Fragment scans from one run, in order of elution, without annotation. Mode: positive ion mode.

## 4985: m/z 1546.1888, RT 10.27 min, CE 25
86.0974 (5), 184.0742 (100), 185.0777 (3), 760.5892 (10), 761.5885 (2), 786.6035 (10), 787.6053 (3), 1546.1871 (3)

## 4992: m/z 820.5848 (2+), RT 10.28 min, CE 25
86.0973 (18), 96.0818 (13), 146.9825 (39), 184.0741 (100), 194.0587 (67), 301.5579 (3), 341.3062 (8), 367.1963 (8), 506.3647 (4), 603.5375 (11), 625.5195 (37), 627.5389 (15), 637.5201 (6), 649.5197 (58), 651.5379 (4), 678.5552 (5), 679.5604 (41), 749.5129 (31), 773.5131 (34), 787.4623 (3), 808.5861 (61), 832.5876 (52)

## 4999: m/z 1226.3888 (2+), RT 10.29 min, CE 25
86.0974 (30), 146.9826 (50), 184.0743 (22), 599.5027 (5), 603.5383 (5), 625.5196 (28), 626.5225 (11), 627.5345 (7), 649.5201 (77), 650.5241 (27), 749.5158 (27), 750.5131 (11), 773.5131 (50), 774.5160 (28), 782.5739 (8), 808.5861 (54), 809.5905 (26), 810.5903 (6), 832.5864 (100), 833.5891 (56), 834.5845 (7), 858.5973 (5)

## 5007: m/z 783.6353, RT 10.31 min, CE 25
86.0974 (25), 87.0609 (2), 87.1007 (2), 124.9999 (2), 146.9824 (84), 147.9860 (4), 184.0742 (100), 185.0775 (6), 467.2533 (2), 468.2569 (2), 577.5219 (5), 578.5247 (29), 599.5038 (13), 600.5074 (73), 723.4957 (5), 724.5002 (55)

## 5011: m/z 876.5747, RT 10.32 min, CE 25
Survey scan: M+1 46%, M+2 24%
86.0974 (13), 146.9825 (39), 504.3481 (3), 577.5204 (6), 602.5276 (2), 603.5375 (22), 625.5204 (59), 749.5134 (47), 808.5866 (100)

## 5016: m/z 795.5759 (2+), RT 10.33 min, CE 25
86.0974 (5), 95.0868 (3), 146.9822 (10), 184.0745 (19), 301.5270 (2), 301.5607 (2), 599.5026 (8), 603.5379 (2), 606.5582 (13), 625.5165 (6), 652.5370 (5), 653.5476 (9), 654.5549 (100), 723.4978 (4), 749.5082 (6), 782.5717 (8), 808.5880 (9)

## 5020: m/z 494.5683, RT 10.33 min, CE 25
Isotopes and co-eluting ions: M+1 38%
494.3991 (1), 494.4330 (1), 494.5679 (100), 494.7032 (1), 494.7392 (1)

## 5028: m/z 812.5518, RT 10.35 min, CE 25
86.0974 (5), 125.0006 (3), 184.0742 (100), 185.0776 (9), 186.0785 (3), 207.9990 (5)

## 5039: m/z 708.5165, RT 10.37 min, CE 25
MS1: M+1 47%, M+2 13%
439.2054 (9), 495.2677 (80), 551.3308 (99), 607.3938 (100), 663.4568 (77)

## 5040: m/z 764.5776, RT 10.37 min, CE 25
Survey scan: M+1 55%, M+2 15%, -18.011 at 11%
102.1286 (100), 184.0743 (4), 623.5056 (10)

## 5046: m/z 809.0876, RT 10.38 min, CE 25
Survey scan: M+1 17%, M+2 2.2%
81.0708 (2), 86.0973 (26), 95.0864 (3), 146.9823 (85), 184.0742 (3), 465.2393 (5), 603.5369 (30), 625.5189 (100), 749.5116 (59)

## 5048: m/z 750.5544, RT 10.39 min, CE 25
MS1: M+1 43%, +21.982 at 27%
81.0709 (3), 88.1130 (100), 93.0707 (2), 95.0864 (2), 146.9826 (5), 184.0743 (6), 266.2847 (2), 359.2602 (2), 364.2624 (10), 387.2910 (34), 626.5235 (5)

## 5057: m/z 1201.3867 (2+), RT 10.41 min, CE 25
86.0974 (12), 89.8400 (3), 146.9824 (27), 198.0898 (2), 603.5374 (11), 625.5192 (48), 626.5229 (9), 749.5123 (46), 750.5153 (8), 808.5851 (100), 809.5883 (20), 1594.1832 (5), 1595.1790 (3)

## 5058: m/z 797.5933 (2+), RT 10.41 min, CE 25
86.0974 (10), 146.9824 (12), 170.0584 (3), 184.0743 (100), 341.3071 (2), 342.3100 (2), 502.3315 (25), 506.3622 (9), 603.5386 (6), 625.5199 (22), 627.5357 (2), 628.5417 (12), 749.5123 (19), 786.6054 (17), 797.5970 (4), 808.5848 (37), 1092.8505 (3)

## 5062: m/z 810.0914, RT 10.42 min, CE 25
81.0708 (2), 86.0974 (25), 87.1006 (3), 89.9517 (3), 95.0864 (2), 146.9824 (90), 147.9857 (5), 184.0742 (7), 465.2394 (3), 466.2433 (3), 603.5375 (5), 604.5406 (30), 625.5197 (17), 626.5224 (100), 627.5270 (3), 749.5131 (6), 750.5151 (63), 808.5903 (2)

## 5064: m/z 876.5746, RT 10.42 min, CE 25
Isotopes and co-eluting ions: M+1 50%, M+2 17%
86.0974 (11), 146.9825 (34), 502.3330 (3), 603.5378 (16), 625.5200 (58), 749.5125 (48), 808.5859 (100)

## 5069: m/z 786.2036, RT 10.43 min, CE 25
86.0975 (6), 125.0006 (3), 184.0743 (100)

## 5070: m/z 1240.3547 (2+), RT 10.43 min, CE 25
86.0974 (29), 146.9824 (43), 184.0745 (9), 198.0902 (10), 283.9990 (8), 502.3316 (39), 503.3356 (9), 506.3634 (16), 603.5382 (18), 625.5200 (62), 626.5236 (23), 749.5128 (50), 750.5160 (22), 808.5859 (100), 809.5891 (50), 810.5889 (7), 840.5233 (16), 841.5268 (7), 886.5270 (16), 887.5342 (10), 1672.1284 (15), 1673.1257 (17)

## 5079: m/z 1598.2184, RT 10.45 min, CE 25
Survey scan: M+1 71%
86.0974 (15), 146.9824 (19), 184.0742 (100), 198.0899 (7), 502.3315 (6), 603.5374 (3), 604.5411 (4), 625.5198 (11), 626.5231 (14), 627.5266 (10), 628.5287 (3), 749.5128 (6), 750.5160 (10), 751.5190 (8), 752.5217 (3), 786.6036 (9), 808.5856 (12), 809.5892 (21), 810.5931 (21), 811.5971 (11), 812.6180 (8), 1598.1993 (4)

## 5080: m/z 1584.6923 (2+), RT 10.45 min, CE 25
86.0974 (38), 146.9825 (11), 184.0742 (100), 198.0898 (66), 502.3312 (97), 503.3346 (26), 506.3629 (37), 603.5375 (18), 625.5191 (17), 749.5121 (17), 786.6030 (21), 787.6069 (12), 800.6192 (13), 808.5831 (53), 809.5859 (29), 1048.7538 (16), 1049.2538 (11), 1190.4108 (12), 1190.8933 (47), 1191.3856 (39), 1191.8718 (13), 1584.6763 (28)

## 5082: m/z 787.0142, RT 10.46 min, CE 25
86.0974 (4), 184.0741 (100)

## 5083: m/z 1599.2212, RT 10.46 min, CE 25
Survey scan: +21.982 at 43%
86.0974 (8), 146.9824 (5), 184.0742 (100), 185.0776 (3), 198.0899 (5), 502.3314 (5), 506.3633 (2), 625.5201 (3), 626.5237 (3), 627.5261 (2), 786.6042 (11), 787.6068 (2), 808.5862 (4), 809.5895 (4), 810.5931 (4), 811.5970 (3), 812.6182 (10), 813.6211 (2)

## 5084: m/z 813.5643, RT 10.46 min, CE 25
86.0974 (5), 125.0005 (3), 184.0742 (100), 185.0776 (12)

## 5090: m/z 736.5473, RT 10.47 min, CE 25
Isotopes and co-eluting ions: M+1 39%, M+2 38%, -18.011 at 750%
86.0975 (6), 110.9254 (6), 184.0743 (100), 185.0785 (26), 185.0935 (5), 186.0789 (9), 209.1887 (4), 229.1158 (6), 238.8630 (5), 322.8900 (4), 342.1765 (4), 495.2663 (13), 551.3336 (23), 560.6341 (6), 579.6849 (4), 605.6780 (5), 607.3945 (17), 663.4526 (17)

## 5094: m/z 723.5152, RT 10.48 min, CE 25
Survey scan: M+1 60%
162.0765 (23), 168.0359 (25), 495.2671 (100), 496.2755 (40), 551.3320 (100), 552.3342 (68), 593.4675 (23), 607.3953 (53), 608.3965 (74), 663.4601 (28), 664.4609 (66)

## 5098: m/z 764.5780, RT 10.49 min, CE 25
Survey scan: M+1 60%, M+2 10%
102.1286 (100)

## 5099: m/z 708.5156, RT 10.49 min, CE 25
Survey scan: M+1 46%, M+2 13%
439.2048 (8), 495.2681 (68), 551.3307 (93), 607.3940 (100), 663.4570 (76)

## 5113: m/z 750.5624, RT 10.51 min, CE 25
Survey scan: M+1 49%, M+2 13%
88.1130 (100), 146.9827 (2), 184.0744 (8), 185.0775 (2), 626.5219 (2)

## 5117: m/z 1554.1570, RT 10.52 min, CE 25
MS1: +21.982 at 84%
86.0974 (3), 184.0742 (100), 185.0776 (3), 786.6046 (21), 787.6082 (6), 812.5214 (2)

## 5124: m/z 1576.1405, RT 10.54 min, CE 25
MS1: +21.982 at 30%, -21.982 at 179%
86.0974 (12), 89.8401 (3), 146.9824 (35), 184.0743 (20), 341.3061 (2), 465.2378 (2), 603.5378 (13), 604.5412 (3), 625.5197 (52), 626.5235 (11), 627.5387 (4), 628.5422 (2), 649.5207 (3), 749.5126 (44), 750.5154 (10), 790.5384 (2), 807.5137 (3), 808.5867 (100), 809.5906 (26), 812.5238 (2)

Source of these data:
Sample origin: Mus musculus
Mass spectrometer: Thermo Q Exactive Plus Orbitrap
Treatment: normal diet
Genotype: LBP overexpression knock-in (LBP KI/KI)
Time: 16 weeks
Material: liver
Method: positive mode, reversed phase C18
Run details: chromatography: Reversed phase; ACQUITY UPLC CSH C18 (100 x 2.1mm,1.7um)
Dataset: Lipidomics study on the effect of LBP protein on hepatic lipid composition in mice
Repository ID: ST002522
